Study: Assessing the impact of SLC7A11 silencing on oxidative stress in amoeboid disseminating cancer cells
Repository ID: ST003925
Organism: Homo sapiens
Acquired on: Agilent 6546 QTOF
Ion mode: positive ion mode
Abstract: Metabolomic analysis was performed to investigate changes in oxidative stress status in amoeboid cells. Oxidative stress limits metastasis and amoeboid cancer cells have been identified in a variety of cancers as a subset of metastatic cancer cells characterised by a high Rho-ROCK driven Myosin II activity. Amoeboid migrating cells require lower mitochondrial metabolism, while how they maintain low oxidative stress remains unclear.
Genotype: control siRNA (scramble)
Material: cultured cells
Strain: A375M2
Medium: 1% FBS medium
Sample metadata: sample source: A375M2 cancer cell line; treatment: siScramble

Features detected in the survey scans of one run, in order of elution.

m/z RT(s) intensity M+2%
295.150 852 5.7e3 -
461.269 852 4.5e3 -
830.725 852 3.6e3 -
318.277 852 3.5e3 -
396.877 852 3.0e3 -
642.735 852 2.6e3 -
490.296 853 6.2e3 -
448.293 853 5.9e3 -
202.215 853 4.9e3 -
450.821 853 2.6e3 -
289.139 854 7.1e3 -
235.204 854 6.4e3 -
349.183 854 3.9e3 -
427.191 855 3.6e3 -
670.732 855 3.6e3 -
554.389 855 3.2e3 -
616.814 855 3.2e3 -
868.680 855 2.7e3 -
540.776 855 2.6e3 -
1277.795 857 2.9e3 -
654.776 858 3.7e3 -
852.709 860 2.8e3 -
321.240 861 4.0e3 -
321.165 861 4.0e3 -
181.117 861 3.1e3 -
519.320 862 5.4e3 -
610.809 862 4.3e3 -
611.432 862 3.9e3 -
265.139 862 2.9e3 -
462.840 864 5.4e3 -
282.903 864 4.8e3 -
349.181 865 4.4e3 -
235.129 865 3.9e3 -
259.053 865 3.4e3 -
481.255 865 3.2e3 -
354.342 865 3.0e3 -
109.100 865 3.0e3 -
476.326 865 2.7e3 -
594.840 865 2.7e3 -
604.792 866 3.2e3 -
934.619 866 2.9e3 -
288.908 866 2.9e3 -
692.712 866 2.7e3 -
566.842 867 3.1e3 -
524.810 867 2.9e3 -
487.357 868 3.2e3 -
388.836 868 3.1e3 -
412.876 868 3.0e3 -
698.737 868 2.9e3 -
484.822 869 3.7e3 -
682.765 870 3.6e3 -
281.098 871 6.4e3 -
698.731 871 3.3e3 -
320.292 871 3.3e3 -
874.692 871 2.7e3 -
311.190 872 4.5e3 -
921.996 872 3.8e3 -
374.914 873 4.6e3 -
447.291 873 3.9e3 -
868.672 873 3.0e3 -
243.133 873 2.8e3 -
874.697 873 2.8e3 -
484.823 874 4.1e3 -
118.085 874 3.1e3 -
616.826 874 2.6e3 -
126.054 875 3.8e3 -
531.404 875 3.3e3 -
626.775 876 4.4e3 -
394.855 876 4.1e3 -
481.259 876 4.0e3 -
808.745 876 3.6e3 -
335.180 876 3.3e3 -
478.807 877 5.0e3 -
588.825 877 4.0e3 -
100.963 877 3.6e3 -
246.933 877 2.8e3 -
459.246 877 2.8e3 -
922.005 878 5.4e3 -
418.881 878 5.0e3 -
462.844 878 4.3e3 -
525.286 878 2.7e3 -
566.842 879 3.8e3 -
250.223 879 3.0e3 -
373.217 880 7.2e3 -
610.806 880 5.8e3 -
320.850 880 5.7e3 -
329.351 880 4.8e3 -
313.143 881 4.3e3 -
200.900 881 2.7e3 -
445.274 882 3.5e3 -
119.059 882 3.4e3 -
349.196 883 2.9e3 -
440.864 884 3.3e3 -
581.304 884 2.7e3 -
365.192 885 3.5e3 -
200.937 885 2.8e3 -
182.926 886 3.1e3 -
220.944 886 3.0e3 -
660.780 886 2.9e3 -
372.871 887 3.2e3 -
353.353 887 3.1e3 -
186.006 887 3.1e3 -
557.217 888 4.1e3 -
158.968 888 3.6e3 -
387.381 888 3.5e3 -
462.845 889 4.0e3 -
233.889 889 3.2e3 -
271.273 890 6.7e3 -
670.735 890 4.0e3 -
109.942 890 4.0e3 -
616.820 890 4.0e3 -
912.637 890 3.0e3 -
331.207 890 2.7e3 -
396.886 892 3.8e3 -
519.326 892 3.3e3 -
257.976 892 2.9e3 -
296.329 893 4.6e3 -
522.353 893 4.3e3 -
337.356 893 3.9e3 -
299.304 893 3.8e3 -
377.347 894 6.6e3 -
374.906 894 3.5e3 -
285.288 895 6.6e3 -
288.287 895 3.1e3 -
412.876 895 2.7e3 -
594.840 896 3.9e3 -
648.752 896 3.1e3 -
808.743 896 3.0e3 -
388.837 896 2.9e3 -
830.733 896 2.8e3 -
437.232 897 4.9e3 -
236.909 897 4.2e3 -
362.239 897 3.6e3 -
321.166 897 3.5e3 -
626.761 897 3.0e3 -
349.197 897 2.6e3 -
265.176 898 2.9e3 -
698.731 898 2.7e3 -
255.112 899 6.5e3 -
544.335 899 3.5e3 -
320.292 899 3.4e3 -
594.848 899 2.8e3 -
273.953 900 2.8e3 -
786.592 900 2.6e3 -
337.197 901 4.7e3 -
128.019 901 3.7e3 -
354.335 901 3.7e3 -
546.792 901 3.6e3 -
552.810 901 2.7e3 -
258.139 902 4.6e3 -
630.744 902 2.9e3 -
304.873 902 2.8e3 -
531.384 902 2.6e3 -
250.223 903 7.3e3 -
283.310 903 6.6e3 -
255.277 903 5.3e3 -
252.267 903 4.7e3 -
186.220 903 4.2e3 -
241.262 903 4.1e3 -
654.773 903 3.7e3 -
227.247 903 3.5e3 -
266.283 904 6.1e3 -
519.312 904 6.1e3 -
269.294 904 5.2e3 -
210.220 904 5.1e3 -
238.252 904 4.7e3 -
224.236 904 4.4e3 -
396.883 904 3.8e3 -
519.327 904 3.7e3 -
182.189 904 2.8e3 -
268.298 905 7.4e3 -
399.305 905 4.4e3 -
280.299 905 3.3e3 -
240.231 906 7.3e3 -
484.828 906 3.9e3 -
255.943 906 3.7e3 -
266.926 906 3.5e3 -
342.383 906 3.3e3 -
518.794 906 3.3e3 -
393.207 907 4.9e3 -
588.822 907 4.3e3 -
500.376 907 3.9e3 -
342.832 907 3.8e3 -
852.717 907 2.7e3 -
365.276 908 3.5e3 -
274.272 908 2.9e3 -
478.810 909 4.5e3 -
519.313 909 4.3e3 -
504.335 909 3.1e3 -
236.909 910 4.5e3 -
569.311 910 2.9e3 -
396.887 911 4.4e3 -
196.916 912 6.0e3 -
267.095 912 4.3e3 -
394.842 912 3.4e3 -
428.838 912 3.1e3 -
704.749 912 3.1e3 -
522.354 913 4.2e3 -
648.753 913 3.3e3 -
340.178 913 3.2e3 -
